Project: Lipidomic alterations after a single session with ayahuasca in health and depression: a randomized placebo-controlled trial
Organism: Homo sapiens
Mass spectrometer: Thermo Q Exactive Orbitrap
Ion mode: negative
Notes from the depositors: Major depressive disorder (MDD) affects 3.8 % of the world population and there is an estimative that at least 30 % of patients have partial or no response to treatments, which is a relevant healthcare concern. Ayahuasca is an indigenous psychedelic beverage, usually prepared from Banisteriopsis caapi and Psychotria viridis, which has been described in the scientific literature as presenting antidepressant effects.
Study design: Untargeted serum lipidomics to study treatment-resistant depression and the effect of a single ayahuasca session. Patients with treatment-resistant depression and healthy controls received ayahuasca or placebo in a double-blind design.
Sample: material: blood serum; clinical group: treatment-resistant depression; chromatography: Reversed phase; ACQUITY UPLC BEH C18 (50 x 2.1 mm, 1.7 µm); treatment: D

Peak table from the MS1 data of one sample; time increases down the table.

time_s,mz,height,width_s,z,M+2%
797,117.0557,2.6e5,21,-,-
797,329.2332,2.4e5,20,-,-
797,297.0080,2.4e5,6,-,-
797,937.8965,2.2e5,12,-,-
798,434.9319,5.5e5,15,-,-
798,332.9201,4.7e5,20,-,-
798,493.3386,4.4e5,23,-,-
798,416.9201,3.2e5,11,-,-
798,387.1662,3.0e5,6,-,-
798,217.0870,2.7e5,9,-,-
798,315.0398,2.6e5,6,-,-
798,684.9762,2.2e5,6,-,-
798,418.9687,2.0e5,12,-,-
798,298.2470,1.9e5,6,-,-
798,818.5914,5.5e5,14,-,-
798,209.0043,5.0e5,13,-,-
798,309.0317,4.9e5,9,-,-
798,203.0092,3.8e5,11,-,-
798,169.0506,3.3e5,26,-,-
798,314.9278,2.8e5,11,-,-
798,670.5743,2.3e5,5,-,-
798,376.1956,2.2e5,5,-,-
798,516.9515,2.2e5,9,-,-
799,254.9610,5.6e5,13,-,-
799,342.9489,4.8e5,12,-,-
799,560.9885,3.4e5,12,-,-
799,656.9669,3.2e5,9,-,-
799,198.1135,2.7e5,8,-,-
799,328.8844,2.5e5,11,-,-
799,197.0820,2.5e5,9,-,-
799,229.0716,2.3e5,18,-,-
800,318.9951,5.2e5,11,-,-
800,141.0111,4.9e5,14,-,-
800,358.9459,3.6e5,9,-,-
800,623.9755,3.3e5,13,-,-
800,208.9346,3.3e5,17,-,-
800,376.9539,3.0e5,14,-,-
800,454.9413,2.0e5,6,-,-
800,406.2888,1.9e5,8,-,-
800,440.9495,1.9e5,5,-,-
800,478.9844,5.8e5,19,-,-
800,373.0102,4.6e5,15,-,-
800,483.0016,3.9e5,14,-,-
800,141.0124,3.8e5,10,-,-
800,389.0765,3.0e5,25,-,-
800,678.9570,3.0e5,11,-,-
800,199.0611,2.9e5,16,-,-
800,445.2434,2.6e5,4,-,-
800,756.9266,2.5e5,4,-,-
800,260.9813,2.4e5,11,-,-
801,129.9757,4.1e5,10,-,-
801,541.9727,4.0e5,21,-,-
801,424.9519,3.9e5,10,-,-
801,385.0019,3.9e5,21,-,-
801,303.0397,2.8e5,14,-,-
801,543.2838,2.6e5,11,-,-
801,141.0615,2.4e5,24,-,-
801,232.9787,1.7e5,3,-,-
801,196.9515,1.6e5,9,-,-
802,596.9562,4.7e5,24,-,-
802,286.0030,3.2e5,25,-,-
802,336.9662,3.1e5,19,-,-
802,183.0329,3.0e5,14,-,-
802,260.9460,2.5e5,10,-,-
802,428.9639,2.3e5,7,-,-
802,622.0045,4.4e5,19,-,-
802,462.9687,3.4e5,10,-,-
802,205.9618,3.2e5,9,-,-
802,819.5948,2.9e5,22,-,-
802,122.0611,2.8e5,16,-,-
802,336.9516,2.5e5,7,-,-
802,449.0979,2.4e5,4,-,-
803,178.9428,5.5e5,11,-,-
803,558.9883,5.4e5,8,-,-
803,452.2942,4.9e5,16,-,-
803,178.9782,4.8e5,45,-,-
803,206.9803,3.4e5,14,-,-
803,352.9779,2.8e5,8,-,-
803,340.9871,1.9e5,8,-,-
803,346.0011,1.7e5,12,-,-
803,417.2495,1.7e5,5,-,-
804,754.9364,5.8e5,8,-,-
804,238.9893,4.7e5,16,-,-
804,361.9895,3.7e5,14,-,-
804,492.9610,3.5e5,15,-,-
804,197.9631,3.3e5,4,-,-
804,386.9826,3.1e5,9,-,-
804,188.9718,3.1e5,12,-,-
804,413.2194,2.5e5,9,-,-
804,433.0191,1.7e5,6,-,-
805,610.9947,4.2e5,12,-,-
805,688.9880,3.8e5,9,-,-
805,157.0355,3.3e5,22,-,-
805,255.9487,2.1e5,9,-,-
805,270.9749,1.9e5,8,-,-
805,427.0020,5.4e5,9,-,-
805,650.9506,4.6e5,11,-,-
805,672.9342,4.5e5,11,-,-
805,428.9149,4.4e5,10,-,-
805,434.9476,4.3e5,16,-,-
805,193.9618,4.2e5,16,-,-
805,498.9658,3.2e5,14,-,-
805,336.9319,1.6e5,7,-,-
806,519.0014,5.6e5,17,-,-
806,270.9260,5.5e5,16,-,-
806,519.0311,4.3e5,15,-,-
806,738.9589,3.7e5,9,-,-
806,416.9741,3.6e5,22,-,-
806,127.9965,3.3e5,19,-,-
806,216.9837,3.3e5,19,-,-
806,351.0157,3.1e5,14,-,-
806,750.9078,2.7e5,6,-,-
806,510.9181,2.5e5,9,-,-
806,256.9459,2.2e5,12,-,-
806,584.9913,2.1e5,7,-,-
806,225.1133,2.1e5,4,-,-
807,753.5672,5.6e5,8,-,-
807,605.0237,4.5e5,19,-,-
807,552.9702,4.3e5,7,-,-
807,748.9195,3.9e5,7,-,-
807,221.9993,3.5e5,27,-,-
807,590.9392,3.5e5,12,-,-
807,213.0156,3.5e5,11,-,-
807,509.0049,3.4e5,13,-,-
807,580.9694,3.4e5,15,-,-
807,502.9883,3.2e5,12,-,-
807,450.1984,3.1e5,12,-,-
807,276.9313,3.0e5,7,-,-
807,634.9724,2.8e5,6,-,-
807,536.2716,2.8e5,7,-,-
807,763.0128,2.4e5,6,-,-
807,636.9745,2.3e5,8,-,-
807,352.9179,2.0e5,6,-,-
807,228.2050,2.0e5,8,-,-
808,352.9446,5.5e5,15,-,-
808,202.9969,5.1e5,6,-,-
808,854.9760,4.7e5,14,-,-
808,518.9652,4.4e5,12,-,-
808,219.9989,4.4e5,18,-,-
808,554.9715,4.1e5,11,-,-
808,830.9217,2.9e5,7,-,-
808,764.9747,2.7e5,6,-,-
808,353.1371,2.2e5,15,-,-
808,508.9366,2.1e5,9,-,-
808,204.0263,4.6e5,17,-,-
808,682.9714,4.5e5,11,-,-
808,814.9437,4.3e5,10,-,-
808,542.9910,3.6e5,12,-,-
808,617.9585,3.2e5,6,-,-
808,494.2244,2.9e5,11,-,-
808,785.0066,2.8e5,14,-,-
808,189.9795,2.5e5,27,-,-
809,224.9926,5.1e5,19,-,-
809,236.9712,4.9e5,16,-,-
809,536.9738,4.8e5,11,-,-
809,657.9571,2.4e5,5,-,-
809,630.9577,1.9e5,7,-,-
810,472.9691,5.7e5,12,-,-
810,298.9976,3.7e5,4,-,-
810,409.1632,2.8e5,9,-,-
810,756.9955,4.7e5,17,1,-
810,509.2527,4.3e5,5,-,-
810,423.1790,3.9e5,12,-,-
810,594.3130,3.7e5,9,-,-
810,583.2893,3.6e5,6,-,-
810,467.2054,3.5e5,9,-,-
810,452.2138,3.0e5,11,-,-
810,732.9446,3.0e5,9,-,-
810,492.2448,2.8e5,5,-,-
810,552.2662,2.6e5,7,-,-
810,525.0185,2.6e5,13,-,-
810,495.2366,2.6e5,6,-,-
810,419.2287,2.1e5,12,-,-
810,362.0152,2.1e5,16,-,-
810,712.9606,1.8e5,4,-,-
810,391.1974,1.8e5,11,-,-
810,194.9277,1.7e5,7,-,-
810,327.1804,1.7e5,8,-,-
811,618.9773,3.7e5,12,-,-
811,363.0076,3.3e5,14,-,-
811,371.1709,2.9e5,6,-,-
811,445.2441,2.7e5,12,-,-
811,382.9818,2.5e5,15,-,-
811,345.1916,2.3e5,8,-,-
811,501.2704,2.1e5,7,-,-
811,475.2909,2.0e5,10,-,-
812,503.2861,3.9e5,16,-,-
812,407.1839,3.2e5,6,-,-
812,608.2915,2.0e5,5,-,-
812,464.2135,1.8e5,7,-,-
812,477.2698,1.7e5,5,-,-
813,376.9868,3.4e5,20,-,-
813,451.2103,2.9e5,16,-,-
813,392.9649,2.5e5,14,-,-
813,636.9751,2.1e5,12,-,-
813,401.2178,3.3e5,17,-,-
813,275.1499,3.1e5,15,-,-
813,429.2494,2.4e5,15,-,-
813,421.0506,2.3e5,10,-,-
813,375.1658,2.3e5,12,-,-
